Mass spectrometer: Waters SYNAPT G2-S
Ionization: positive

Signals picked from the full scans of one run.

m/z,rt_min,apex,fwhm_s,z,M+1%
665.387,8.22,2.0e3,7,1,33
319.285,8.22,2.0e3,4,-,-
671.459,8.22,1.1e3,8,-,-
693.438,8.22,9.8e2,8,1,32
561.360,8.23,1.2e4,5,1,30
539.379,8.23,8.2e3,6,1,27
577.335,8.23,4.6e3,7,1,26
605.387,8.23,4.2e3,6,1,37
583.405,8.23,3.5e3,6,1,32
621.361,8.23,2.8e3,7,1,27
649.412,8.23,2.0e3,10,1,36
627.431,8.23,1.5e3,7,1,38
651.563,8.23,6.3e2,7,-,-
332.332,8.27,7.8e4,4,1,23
212.237,8.27,1.3e3,4,-,-
301.141,8.29,5.4e3,4,-,-
363.311,8.29,2.8e3,4,1,22
285.167,8.29,2.5e3,4,1,20
385.292,8.29,8.0e2,4,-,-
424.363,8.32,1.5e3,4,-,-
429.318,8.32,7.1e2,4,-,-
407.337,8.34,1.7e3,4,-,-
388.344,8.35,6.2e2,6,-,-
286.220,8.37,2.2e3,4,-,-
468.390,8.37,1.8e3,5,1,28
314.342,8.37,1.5e3,5,-,-
328.266,8.37,1.3e3,4,-,-
352.286,8.37,1.3e3,4,-,-
512.415,8.39,3.6e3,5,-,-
349.235,8.39,6.7e2,8,-,-
332.332,8.41,2.9e5,4,1,21
240.269,8.41,5.8e3,4,1,17
556.442,8.41,3.1e3,6,1,24
702.499,8.41,1.4e3,3,-,-
413.266,8.41,1.0e3,20,-,-
402.358,8.42,1.1e4,5,1,29
614.447,8.42,3.0e3,4,-,-
283.264,8.42,2.4e3,22,1,20
600.467,8.42,2.2e3,8,1,32
658.473,8.42,1.9e3,6,-,-
338.343,8.44,1.2e3,11,1,23
644.493,8.44,1.0e3,7,1,42
571.424,8.44,1.0e3,4,-,-
688.519,8.44,8.0e2,6,1,34
227.201,8.47,8.3e3,5,1,16
228.233,8.47,2.5e3,4,-,-
283.225,8.47,1.9e3,4,-,-
482.369,8.47,1.8e3,4,-,-
305.245,8.47,1.2e3,27,-,-
498.398,8.47,1.1e3,4,-,-
542.425,8.47,1.0e3,8,-,-
321.240,8.47,6.5e2,9,-,-
575.102,8.49,8.6e3,6,1,27
286.311,8.49,1.8e3,8,-,-
327.250,8.49,1.2e3,5,-,-
722.505,8.49,7.3e2,5,-,-
393.321,8.49,7.1e2,7,-,-
132.048,8.49,6.2e2,60,-,-
965.783,8.50,1.3e3,12,-,-
686.467,8.50,1.2e3,4,-,-
730.494,8.50,9.6e2,6,-,-
678.479,8.50,9.4e2,6,-,-
400.343,8.50,7.9e2,8,-,-
284.332,8.52,3.2e4,4,1,18
590.426,8.52,2.7e3,4,1,35
313.215,8.52,2.1e3,4,1,29
634.451,8.52,1.4e3,7,1,51
642.443,8.52,1.0e3,5,-,-
291.230,8.52,7.7e2,7,-,-
546.400,8.54,3.5e3,4,1,18
502.372,8.54,2.5e3,5,1,33
372.347,8.54,2.4e3,4,1,19
598.414,8.54,7.0e2,7,-,-
331.225,8.55,2.3e3,4,-,-
458.348,8.55,2.1e3,4,-,-
375.251,8.55,1.5e3,5,-,-
397.294,8.55,1.4e3,4,-,-
441.321,8.55,1.2e3,4,-,-
271.154,8.55,9.1e2,6,-,-
485.347,8.55,6.9e2,5,-,-
414.322,8.55,6.3e2,5,-,-
942.709,8.57,1.1e3,6,-,-
964.783,8.59,3.2e3,12,-,-
428.373,8.59,1.6e3,11,1,29
577.447,8.59,8.2e2,12,-,-
573.406,8.59,7.8e2,9,-,-
326.379,8.61,1.6e4,5,1,29
363.250,8.62,2.3e3,5,1,21
379.226,8.62,7.5e2,5,-,-
595.372,8.62,6.2e2,8,-,-
551.344,8.64,1.0e3,5,-,-
703.507,8.64,8.0e2,9,-,-
416.374,8.67,1.5e3,6,-,-
1002.744,8.67,6.1e2,12,-,-
324.326,8.69,9.7e2,6,-,-
732.545,8.71,3.1e3,6,1,10
681.492,8.71,1.2e3,9,2,69
360.363,8.73,2.1e4,5,1,29
358.368,8.73,3.8e3,4,1,22
286.220,8.73,3.2e3,4,-,-
